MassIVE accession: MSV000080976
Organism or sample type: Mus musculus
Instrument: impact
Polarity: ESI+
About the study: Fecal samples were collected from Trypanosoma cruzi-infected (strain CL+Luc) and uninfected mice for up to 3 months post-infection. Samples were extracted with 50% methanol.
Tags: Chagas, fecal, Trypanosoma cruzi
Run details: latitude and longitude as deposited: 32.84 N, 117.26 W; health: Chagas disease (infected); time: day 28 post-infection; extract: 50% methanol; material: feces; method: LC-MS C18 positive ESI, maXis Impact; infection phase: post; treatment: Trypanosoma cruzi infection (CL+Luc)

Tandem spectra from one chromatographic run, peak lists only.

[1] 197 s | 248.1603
84.0872 [144]
91.0605 [92]
103.0599 [53]
104.0676 [60]
107.0554 [103]
112.1182 [217]
113.0770 [118]
119.0550 [79]
120.0625 [95]
129.1444 [47]
131.0548 [113]
154.0831 [34]
155.1233 [580]
156.1269 [42]
163.0442 [42]
178.0829 [36]
179.0905 [64]
181.0703 [33]
182.0777 [80]
197.1012 [53]
197.1331 [32]
207.0853 [65]
210.0721 [152]
211.0786 [53]
212.1803 [29]
225.0958 [999]
226.0988 [135]
229.2074 [42]

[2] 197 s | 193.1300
91.0605 [130]
105.0524 [25]
105.0756 [224]
118.0720 [64]
119.0921 [21]
128.0550 [552]
129.0571 [74]
131.0909 [35]
132.0493 [155]
133.1063 [260]
146.0655 [999]
147.0685 [137]

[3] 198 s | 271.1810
84.0876 [134]
103.0599 [35]
105.0761 [41]
107.0551 [999]
108.0584 [74]
112.1180 [399]
113.0759 [112]
119.0548 [35]
121.0703 [80]
129.1441 [52]
132.0618 [38]
133.0703 [45]
134.0774 [45]
135.0494 [163]
148.0573 [67]
149.0641 [36]
150.0730 [532]
151.0790 [78]
155.1233 [513]
156.1262 [46]
163.0809 [221]
164.0845 [30]
165.0964 [241]
191.0757 [426]
192.0784 [42]
197.1327 [37]
206.1232 [112]
229.2061 [44]

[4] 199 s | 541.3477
86.1030 [18]
112.1178 [84]
129.1441 [131]
151.0801 [68]
155.1232 [40]
163.0817 [21]
185.1700 [33]
191.0751 [594]
192.0789 [90]
206.1224 [28]
213.1644 [40]
244.1355 [18]
247.1487 [42]
248.1326 [102]
249.1350 [21]
277.1949 [39]
303.1740 [60]
319.2055 [81]
351.2781 [34]
360.2323 [51]
362.2473 [78]
377.2591 [297]
378.2619 [68]
393.2885 [40]
467.2562 [31]
524.3161 [43]
525.3228 [20]
541.3409 [999]

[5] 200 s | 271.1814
84.0873 [185]
91.0609 [30]
105.0761 [31]
107.0549 [999]
108.0584 [57]
112.1178 [351]
113.0769 [113]
119.0551 [38]
121.0712 [61]
129.1443 [63]
132.0625 [29]
133.0698 [47]
134.0781 [46]
135.0499 [156]
148.0564 [76]
149.0645 [30]
150.0729 [511]
151.0794 [85]
155.1231 [442]
156.1264 [37]
163.0804 [179]
165.0962 [190]
191.0752 [352]
192.0781 [35]
197.1328 [36]
206.1224 [103]
212.1813 [39]
229.2069 [49]

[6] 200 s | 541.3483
86.1027 [34]
110.0765 [21]
112.1178 [79]
120.0876 [22]
129.1443 [110]
136.0814 [20]
151.0811 [77]
155.1220 [45]
163.0821 [26]
191.0752 [709]
192.0788 [80]
206.1212 [37]
247.1470 [36]
248.1326 [137]
249.1353 [21]
277.1965 [45]
303.1734 [48]
319.2047 [83]
351.2758 [44]
360.2317 [48]
361.2324 [20]
362.2491 [89]
377.2583 [340]
378.2601 [68]
393.2874 [54]
467.2553 [22]
524.3143 [51]
541.3404 [999]

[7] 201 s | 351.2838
70.0723 [117]
84.0864 [66]
86.1030 [264]
107.0550 [66]
110.0763 [185]
112.1188 [136]
119.0552 [69]
120.0857 [184]
128.1227 [57]
129.1080 [88]
132.0873 [58]
136.0813 [219]
138.0969 [58]
147.0486 [135]
147.1203 [67]
151.1295 [78]
156.0821 [92]
162.0609 [70]
173.1019 [58]
175.0428 [355]
189.1039 [58]
195.0943 [52]
201.1259 [65]
206.1231 [72]
207.0695 [999]
213.1018 [68]
244.1728 [54]
306.2582 [67]

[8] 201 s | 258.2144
70.0724 [35]
81.0771 [48]
95.0917 [55]
121.1076 [24]
123.1227 [21]
222.1899 [350]
223.1930 [45]
240.2002 [999]
241.2041 [95]
258.2107 [389]

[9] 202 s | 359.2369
84.0874 [130]
86.1028 [999]
87.0625 [85]
110.0302 [88]
110.0770 [79]
120.0866 [154]
129.1065 [80]
130.0929 [143]
132.1074 [222]
138.0968 [112]
141.1072 [567]
146.0653 [80]
155.1237 [468]
166.0907 [492]
182.0863 [84]
183.1172 [474]
187.1126 [460]
188.0773 [129]
200.1449 [698]
201.1294 [208]
202.1142 [79]
211.1116 [142]
212.0975 [546]
213.0989 [84]
213.1308 [90]
228.1390 [111]
229.1242 [316]
246.1493 [241]

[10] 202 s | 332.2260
72.0881 [55]
84.0863 [65]
86.1029 [515]
87.0613 [31]
87.1064 [24]
105.0728 [32]
107.0551 [39]
110.0780 [69]
120.0868 [76]
121.0710 [67]
123.0508 [42]
128.1136 [194]
129.1108 [23]
130.0922 [38]
132.0883 [26]
132.1069 [48]
133.0836 [25]
149.0648 [102]
156.0876 [22]
160.0934 [28]
171.1537 [48]
173.1337 [999]
174.1357 [54]
175.0797 [30]
175.1219 [27]
201.1304 [42]
225.0972 [28]

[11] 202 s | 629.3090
70.0721 [100]
86.1024 [89]
110.0759 [52]
116.0765 [215]
120.0872 [104]
136.0805 [113]
171.1185 [51]
173.1329 [64]
175.0943 [58]
181.1027 [120]
208.1204 [57]
209.0967 [88]
213.1278 [999]
214.1305 [169]
215.1459 [115]
241.0430 [59]
243.1399 [57]
285.1274 [96]
295.0891 [68]
297.0699 [51]
309.1599 [61]
313.0981 [170]
313.1346 [81]
331.1114 [120]
331.1465 [52]
411.1721 [78]
428.1981 [112]
539.2297 [60]

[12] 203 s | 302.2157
69.0772 [29]
75.0610 [26]
86.1030 [999]
87.1068 [58]
102.0976 [26]
107.0555 [116]
110.0767 [34]
120.0861 [49]
121.0699 [33]
132.1072 [213]
143.1232 [759]
144.1268 [47]
159.0974 [50]
166.9823 [28]
171.1179 [53]
180.1079 [24]
184.9952 [33]
189.1280 [63]
195.0145 [36]
198.1186 [24]
202.1122 [34]
206.1227 [49]
208.9950 [27]
218.1604 [40]
239.0029 [22]
245.0842 [36]

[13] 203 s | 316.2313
84.0869 [71]
86.1030 [999]
87.1062 [54]
107.0553 [40]
110.0773 [89]
116.0780 [52]
120.0870 [139]
128.0757 [43]
129.1086 [36]
130.0713 [35]
130.0962 [45]
132.1079 [70]
137.0661 [44]
141.1079 [66]
146.0657 [96]
155.1226 [37]
156.0835 [45]
157.1112 [35]
157.1392 [866]
158.0986 [50]
158.1231 [41]
158.1418 [74]
162.0604 [46]
175.1230 [90]
185.1329 [43]
188.0756 [105]
268.1330 [35]
288.2056 [57]

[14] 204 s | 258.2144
70.0712 [26]
81.0762 [39]
84.0864 [25]
95.0930 [46]
105.0760 [26]
107.0919 [27]
120.0857 [23]
123.1230 [29]
147.1194 [21]
194.1963 [28]
222.1901 [370]
223.1927 [50]
225.0950 [25]
240.2006 [999]
241.2044 [107]
258.2106 [445]

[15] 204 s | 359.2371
70.0726 [256]
72.0887 [101]
84.0870 [207]
86.1029 [999]
110.0778 [319]
116.0759 [191]
120.0868 [435]
129.1074 [109]
130.0702 [98]
130.0909 [132]
132.1071 [274]
136.0811 [247]
137.0667 [137]
141.1082 [292]
155.1235 [109]
156.1066 [161]
159.0977 [168]
166.0920 [171]
169.1407 [209]
183.1200 [300]
187.1129 [152]
200.1434 [114]
201.1288 [667]
212.0959 [239]
213.1299 [110]
215.1246 [96]
229.1239 [171]
247.1312 [104]

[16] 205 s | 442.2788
72.0880 [44]
107.0550 [98]
112.1180 [21]
149.0651 [40]
205.1386 [173]
206.1225 [999]
207.1257 [140]
220.1381 [77]
223.1489 [51]
276.2115 [142]
277.1959 [176]
278.1988 [35]
294.2218 [130]
295.2249 [25]
425.2469 [109]
426.2505 [32]
442.2733 [389]

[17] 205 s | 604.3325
150.0967 [389]
162.0967 [107]
180.1071 [331]
198.1180 [90]
206.1226 [804]
207.1259 [146]
216.1283 [119]
234.1374 [115]
275.1794 [455]
277.1949 [159]
366.2212 [126]
384.2305 [175]
402.2412 [88]
425.2458 [158]
442.2741 [195]
454.2740 [216]
455.2750 [74]
520.2833 [999]
521.2881 [332]
522.2901 [74]
532.2839 [225]
533.2840 [74]
550.2941 [776]
551.2966 [301]
568.3037 [196]
586.3159 [262]
587.3172 [99]
604.3251 [743]

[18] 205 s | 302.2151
84.0874 [105]
86.1028 [737]
102.0635 [49]
105.0754 [58]
107.0549 [999]
108.0582 [52]
110.0761 [134]
120.0879 [193]
121.0708 [106]
129.1077 [186]
131.0928 [65]
132.0862 [73]
132.1082 [142]
137.0657 [120]
143.1242 [537]
145.1070 [56]
150.0970 [155]
159.0949 [97]
180.1086 [121]
189.1305 [77]
198.1181 [77]
206.1229 [322]
216.1296 [165]
217.0502 [108]
218.1582 [171]
231.0610 [83]
249.0689 [72]
256.1932 [72]

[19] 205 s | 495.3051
70.0716 [52]
86.1027 [45]
100.0825 [48]
112.1183 [61]
120.0865 [45]
129.1431 [70]
136.0808 [85]
155.1232 [119]
156.0823 [33]
159.0952 [34]
225.0958 [71]
229.1594 [232]
229.2069 [62]
237.1283 [128]
251.0781 [56]
253.0906 [38]
265.0916 [130]
350.1802 [41]
421.2186 [99]
422.2203 [39]
452.2590 [86]
453.2604 [39]
466.2734 [265]
467.2781 [103]
478.2730 [121]
479.2752 [45]
493.2824 [190]
495.2989 [999]

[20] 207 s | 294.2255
72.0884 [63]
84.0892 [23]
100.0818 [53]
107.0550 [401]
108.0590 [21]
110.0755 [35]
134.1017 [30]
137.0658 [55]
146.0654 [25]
149.0647 [85]
163.0924 [127]
181.1026 [191]
206.1228 [999]
207.1270 [111]
223.0334 [27]
241.0423 [21]
277.1966 [74]
294.2260 [27]

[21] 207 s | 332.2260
70.0722 [113]
72.0895 [25]
84.0875 [77]
86.1030 [460]
87.0621 [41]
87.1040 [43]
107.0553 [39]
107.0929 [25]
110.0757 [34]
112.0943 [52]
120.0854 [105]
126.0973 [34]
128.1117 [114]
132.1058 [48]
137.0705 [25]
147.1188 [24]
153.0623 [31]
167.0729 [28]
172.1044 [27]
173.1334 [999]
174.1383 [101]
175.0430 [95]
201.1296 [51]
207.0710 [76]
219.1368 [37]
245.1701 [27]
245.1944 [50]
299.1075 [26]

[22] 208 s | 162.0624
89.0448 [161]
90.0461 [19]
91.0603 [10]
92.0575 [29]
94.0720 [12]
105.0508 [17]
107.0543 [11]
116.0552 [470]
117.0596 [26]
120.0508 [64]
134.0655 [57]
144.0500 [239]
145.0539 [30]
154.0449 [11]
162.0602 [999]

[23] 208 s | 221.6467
107.0550 [242]
116.0551 [81]
134.0657 [122]
144.0498 [193]
148.0452 [60]
162.0603 [999]
163.0641 [89]
206.1230 [51]

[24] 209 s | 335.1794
70.0722 [662]
72.0894 [75]
86.1018 [175]
91.0611 [78]
107.0540 [66]
110.0776 [108]
112.0927 [811]
113.0953 [91]
119.0544 [264]
120.0865 [381]
136.0814 [78]
143.1244 [116]
147.0479 [425]
149.0655 [114]
159.0955 [76]
160.1178 [86]
162.0596 [159]
166.0909 [353]
167.0757 [248]
173.1349 [78]
175.0443 [810]
176.0467 [85]
177.1071 [79]
178.1298 [106]
188.0795 [71]
196.1026 [85]
207.0704 [999]
208.0756 [127]

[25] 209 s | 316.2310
84.0864 [56]
86.1030 [999]
87.1060 [65]
107.0538 [98]
107.0947 [35]
110.0772 [42]
120.0866 [125]
121.0685 [41]
132.1068 [155]
137.0641 [124]
146.0663 [34]
149.0662 [35]
151.0822 [96]
157.1392 [840]
158.1420 [72]
159.0986 [47]
165.0570 [47]
167.0755 [192]
172.1142 [112]
179.0763 [109]
180.0795 [49]
185.1355 [81]
188.0772 [46]
225.0815 [157]
245.1377 [61]
245.1936 [106]
300.0422 [71]
314.2148 [117]

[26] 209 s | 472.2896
72.0876 [88]
107.0549 [93]
137.0650 [242]
167.0757 [48]
179.0753 [50]
205.1381 [169]
206.1224 [999]
207.1259 [138]
220.1373 [80]
223.1489 [61]
235.1482 [190]
236.1326 [998]
237.1360 [166]
244.0624 [47]
249.0777 [100]
250.1483 [76]
253.1586 [49]
276.2111 [147]
277.1956 [182]
278.1995 [42]
294.2219 [143]
306.2216 [159]
307.2065 [176]
308.2093 [42]
324.2319 [137]
455.2576 [214]
456.2602 [75]
472.2834 [866]

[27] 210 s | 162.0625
89.0446 [220]
92.0536 [16]
94.0734 [15]
105.0759 [19]
106.0715 [13]
107.0550 [32]
115.0570 [20]
116.0551 [462]
117.0588 [51]
118.0704 [24]
119.0734 [16]
120.0501 [36]
129.0513 [32]
130.0711 [91]
131.0745 [29]
132.0869 [28]
133.0571 [20]
134.0654 [44]
142.0719 [25]
143.0772 [101]
144.0494 [242]
160.0818 [21]
162.0602 [999]

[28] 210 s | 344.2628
70.0720 [90]
72.0881 [247]
84.0873 [28]
86.1031 [999]
87.1073 [24]
110.0779 [116]
120.0855 [33]
129.1075 [31]
132.1060 [50]
133.1096 [25]
137.0681 [25]
147.1232 [24]
166.0644 [71]
167.0768 [35]
183.1550 [54]
185.1695 [630]
186.1734 [42]
187.1476 [52]
199.1856 [31]
213.1648 [51]
215.1416 [29]
229.1595 [239]
230.1637 [40]
233.1535 [31]
236.1571 [30]
237.1377 [105]
245.1891 [85]
252.1138 [39]

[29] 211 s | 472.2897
72.0878 [102]
100.0817 [24]
107.0549 [97]
112.1176 [43]
137.0652 [238]
149.0655 [46]
179.0751 [50]
205.1384 [166]
206.1225 [992]
207.1258 [151]
220.1381 [77]
223.1490 [53]
235.1491 [194]
236.1328 [999]
237.1362 [158]
250.1477 [70]
253.1591 [53]
276.2115 [125]
277.1960 [173]
278.1987 [36]
294.2220 [124]
306.2213 [139]
307.2068 [167]
308.2089 [36]
324.2318 [109]
455.2572 [168]
456.2608 [63]
472.2836 [654]

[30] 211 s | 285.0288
80.0570 [22]
92.0555 [682]
93.0590 [45]
108.0502 [999]
109.0541 [57]
110.0662 [73]
120.0613 [48]
130.0221 [119]
132.0199 [30]
156.0169 [985]
157.0196 [66]
158.0125 [27]

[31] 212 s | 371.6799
70.0726 [223]
76.0291 [66]
84.0509 [151]
84.0864 [67]
86.1033 [419]
110.0776 [999]
111.0612 [121]
111.0794 [71]
120.0866 [378]
121.0487 [182]
127.0393 [78]
132.1084 [110]
139.0564 [104]
142.0372 [166]
143.1240 [87]
153.0717 [507]
154.0688 [101]
170.0981 [128]
171.0278 [163]
181.0648 [163]
181.1024 [89]
197.1338 [154]
215.1438 [125]
217.1385 [885]
218.1409 [125]
233.1682 [81]
243.1387 [102]
245.1339 [448]

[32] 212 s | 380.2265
74.0668 [91]
84.0886 [21]
86.1027 [306]
101.0768 [82]
110.0767 [26]
116.0762 [21]
120.0862 [192]
126.1319 [26]
136.0816 [44]
142.1285 [197]
143.1239 [92]
152.1130 [25]
166.0914 [167]
169.1389 [32]
187.1492 [999]
188.1524 [105]
215.1432 [47]
221.1312 [29]
267.1397 [53]
289.2081 [24]

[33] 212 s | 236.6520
72.0889 [41]
91.0610 [24]
94.0478 [27]
95.0538 [33]
100.0819 [33]
107.0549 [570]
108.0571 [36]
121.0707 [67]
122.0411 [120]
137.0650 [999]
138.0672 [59]
145.0776 [26]
151.0788 [29]
173.0739 [24]
178.0942 [30]
191.0877 [47]
191.1243 [24]
206.1251 [144]
217.1023 [23]
235.1170 [24]

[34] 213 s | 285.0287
65.0455 [24]
80.0558 [22]
92.0556 [678]
93.0592 [39]
108.0500 [999]
109.0534 [53]
110.0663 [101]
120.0611 [41]
130.0223 [93]
132.0199 [27]
156.0166 [824]
157.0188 [55]

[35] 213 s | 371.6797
70.0719 [364]
83.0674 [124]
84.0865 [126]
86.1031 [482]
102.0624 [133]
110.0768 [999]
111.0621 [141]
116.0764 [131]
120.0861 [867]
132.1070 [139]
136.0812 [162]
153.0704 [445]
155.1257 [148]
166.0912 [116]
170.0984 [122]
171.0270 [151]
175.1239 [168]
181.0652 [281]
195.0955 [114]
197.1327 [124]
201.1291 [176]
215.1416 [153]
217.1375 [626]
218.1413 [121]
233.1700 [157]
243.1390 [126]
245.1342 [330]
288.2050 [119]

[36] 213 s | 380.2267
74.0662 [100]
86.1032 [429]
110.0783 [74]
116.0742 [41]
120.0868 [287]
121.1061 [58]
129.1089 [41]
131.0900 [54]
136.0808 [87]
137.0646 [85]
142.1280 [148]
143.1227 [79]
147.1204 [83]
149.0671 [42]
153.0606 [54]
156.0827 [48]
166.0915 [295]
167.0940 [37]
175.1210 [47]
187.1503 [999]
188.1542 [63]
189.0763 [40]
215.1458 [62]
221.1315 [50]
235.1211 [38]
249.1261 [45]
267.1406 [114]
289.2040 [45]

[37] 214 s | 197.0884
77.0459 [32]
78.0522 [35]
79.0610 [34]
89.0448 [233]
91.0610 [114]
94.0480 [35]
95.0557 [59]
103.0612 [87]
105.0486 [56]
107.0551 [99]
108.0622 [39]
109.0700 [46]
117.0395 [348]
118.0460 [51]
119.0535 [39]
121.0698 [59]
123.0861 [72]
133.0708 [122]
134.0414 [204]
135.0488 [58]
136.0578 [93]
137.0651 [999]
138.0684 [55]
145.0339 [179]
149.0660 [252]
151.0805 [503]
152.0821 [35]
177.0576 [52]

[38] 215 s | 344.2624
70.0741 [28]
72.0870 [291]
73.0899 [27]
84.0870 [35]
86.1029 [999]
87.1059 [42]
110.0772 [51]
119.0921 [31]
120.0868 [37]
131.0911 [35]
132.1080 [135]
137.0640 [29]
137.1055 [29]
147.0858 [55]
165.0949 [32]
182.0542 [40]
183.0581 [56]
184.0503 [34]
185.1697 [697]
186.1725 [40]
199.1857 [44]
208.0339 [78]
209.0360 [65]
210.0324 [32]
213.1628 [80]
229.1566 [40]
231.1765 [29]
245.1912 [204]

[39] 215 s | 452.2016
86.1023 [102]
107.0552 [62]
110.0778 [95]
116.0761 [54]
120.0872 [173]
126.0973 [254]
136.0825 [84]
144.1068 [50]
157.9928 [143]
159.1001 [48]
159.1172 [60]
188.0415 [142]
200.1440 [51]
215.1290 [87]
220.1389 [85]
229.1577 [65]
237.1651 [57]
239.1809 [999]
240.1839 [120]
260.0600 [202]
267.1771 [91]
273.1713 [207]
274.1737 [46]
291.2108 [78]
299.1867 [828]
300.1902 [138]
318.1024 [58]
376.1445 [80]

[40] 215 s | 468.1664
72.0874 [39]
84.0876 [42]
86.1027 [47]
107.0557 [102]
110.0765 [26]
112.1171 [28]
120.0870 [34]
136.0808 [30]
137.0653 [156]
147.0497 [80]
149.0655 [51]
159.0959 [25]
177.0596 [75]
179.0753 [48]
205.1398 [31]
206.1223 [970]
220.1368 [35]
235.1497 [36]
236.1324 [323]
250.1484 [153]
277.1953 [67]
279.1748 [39]
294.2221 [54]
306.2205 [30]
307.2060 [92]
324.2321 [99]
455.2568 [484]
468.1598 [999]

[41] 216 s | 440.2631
72.0880 [67]
107.0549 [78]
119.0547 [87]
132.0710 [39]
147.0496 [999]
148.0525 [101]
177.0596 [47]
201.0594 [77]
203.1226 [116]
204.1068 [408]
205.1109 [65]
205.1380 [68]
206.1223 [826]
207.1266 [110]
220.1389 [66]
223.1495 [59]
256.0662 [42]
274.1964 [75]
276.2115 [57]
277.1951 [292]
278.1992 [53]
292.2055 [48]
294.2220 [320]
295.2253 [53]
323.0960 [72]
423.2320 [49]
425.2467 [57]
440.2570 [163]

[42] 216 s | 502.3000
72.0873 [47]
86.1030 [57]
110.0767 [35]
116.0762 [43]
120.0867 [49]
132.0713 [41]
137.0652 [215]
162.0601 [276]
163.0620 [38]
179.0759 [40]
190.0535 [57]
206.1236 [85]
208.0639 [40]
235.1488 [136]
236.1324 [999]
237.1364 [125]
245.1539 [63]
250.1487 [100]
253.1583 [57]
279.1373 [43]
306.2218 [126]
307.2072 [143]
308.2101 [44]
324.2314 [135]
423.3215 [55]
485.2683 [118]
486.2726 [44]
502.2946 [534]

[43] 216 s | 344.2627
70.0714 [106]
72.0881 [240]
84.0861 [84]
85.0358 [106]
86.1029 [999]
95.0909 [117]
107.0536 [81]
109.1081 [92]
110.0771 [200]
120.0878 [168]
132.1061 [92]
133.1032 [72]
137.0652 [114]
137.1031 [92]
147.0878 [90]
147.1214 [94]
149.0630 [112]
156.0853 [88]
157.1046 [106]
165.0960 [111]
173.1339 [74]
175.1169 [77]
183.0565 [67]
185.1696 [492]
209.0855 [120]
245.1895 [97]
282.1473 [71]
299.1057 [68]

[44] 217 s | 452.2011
86.1027 [336]
100.0826 [154]
110.0777 [152]
120.0866 [517]
126.0965 [423]
129.1080 [123]
134.1018 [102]
136.0810 [256]
144.1059 [105]
146.0878 [663]
151.0439 [181]
159.0995 [117]
159.1173 [199]
166.0888 [102]
175.1234 [135]
180.1068 [118]
188.0404 [100]
235.1157 [120]
239.1798 [999]
240.1859 [122]
259.1689 [149]
273.1747 [147]
299.1868 [499]
300.1907 [112]
406.1682 [109]
432.1647 [124]
450.1598 [172]
452.1964 [810]

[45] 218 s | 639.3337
116.0764 [338]
120.0866 [281]
187.1492 [141]
200.0965 [135]
215.1435 [149]
218.1070 [283]
236.1176 [254]
251.1435 [203]
263.1437 [999]
264.1460 [192]
265.1585 [356]
269.1541 [148]
279.1383 [312]
293.1539 [319]
295.1697 [623]
296.1729 [112]
297.1486 [176]
313.1798 [635]
323.1637 [480]
331.1904 [494]
341.1744 [367]
349.2008 [110]
359.1853 [214]
440.2204 [210]
470.2317 [250]
488.2414 [118]
555.2836 [144]
585.2948 [154]

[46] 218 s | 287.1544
81.0767 [23]
91.0607 [39]
92.0561 [141]
107.0540 [31]
107.0922 [22]
108.0503 [199]
110.0765 [61]
120.0847 [46]
130.0744 [23]
133.1033 [25]
135.0835 [32]
137.0648 [26]
143.0893 [24]
145.1063 [36]
147.0883 [39]
147.1240 [27]
156.0175 [132]
158.0661 [32]
159.1220 [28]
175.1204 [28]
203.1482 [28]
205.0601 [22]
214.0988 [28]
215.1301 [664]
216.1299 [60]
285.1242 [33]
285.1620 [51]
287.1514 [999]

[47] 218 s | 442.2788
72.0885 [84]
86.1034 [107]
107.0547 [104]
120.0865 [79]
147.0495 [640]
148.0529 [182]
149.0651 [67]
201.0591 [207]
204.1070 [237]
205.1101 [107]
205.1382 [111]
206.1222 [999]
207.1262 [113]
215.1461 [65]
220.1382 [118]
223.1482 [62]
256.0642 [81]
265.0904 [58]
276.2122 [81]
277.1962 [235]
291.0699 [100]
293.2092 [62]
294.2214 [203]
323.0959 [280]
324.0986 [146]
425.2456 [130]
440.2535 [68]
442.2732 [293]

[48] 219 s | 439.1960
72.0880 [46]
107.0557 [52]
119.0543 [115]
120.0870 [65]
147.0495 [999]
148.0537 [103]
201.0610 [177]
203.1230 [60]
204.1068 [624]
205.1098 [111]
205.1389 [44]
206.1228 [330]
218.1218 [47]
221.1341 [74]
229.1592 [48]
256.0661 [91]
274.1951 [45]
275.1797 [184]
277.1924 [67]
291.0679 [88]
292.2061 [340]
293.2072 [65]
294.2224 [96]
297.1161 [52]
323.0954 [337]
324.0985 [44]
422.1652 [84]
439.1903 [63]

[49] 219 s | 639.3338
116.0764 [372]
120.0865 [247]
187.1492 [134]
200.0967 [152]
215.1438 [136]
218.1070 [300]
236.1174 [291]
251.1432 [215]
263.1436 [999]
264.1467 [182]
265.1587 [409]
269.1542 [161]
279.1384 [339]
293.1543 [332]
295.1694 [679]
296.1729 [133]
297.1483 [166]
313.1797 [661]
314.1825 [116]
323.1644 [494]
331.1901 [490]
341.1748 [354]
349.2010 [129]
359.1848 [217]
440.2213 [226]
470.2327 [255]
555.2839 [141]
585.2939 [163]

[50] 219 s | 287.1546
92.0551 [28]
105.0760 [19]
108.0503 [16]
156.0171 [39]
157.0884 [14]
158.0657 [13]
213.1180 [17]
215.1302 [584]
216.1324 [52]
285.1383 [15]
285.1631 [12]
287.1507 [999]

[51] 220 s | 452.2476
70.0727 [26]
82.0716 [25]
86.1031 [155]
100.0814 [348]
110.0760 [24]
120.0869 [67]
126.0959 [35]
128.0764 [43]
146.0868 [999]
147.0903 [113]
147.1189 [23]
156.0711 [72]
166.0932 [29]
169.1388 [44]
213.1640 [85]
215.1459 [27]
239.1832 [32]
241.1599 [67]
259.0964 [25]
259.1709 [223]
260.1725 [40]
265.0913 [29]
279.1733 [24]
347.1323 [67]
365.1398 [44]
406.1686 [45]
432.1482 [57]
450.1589 [64]
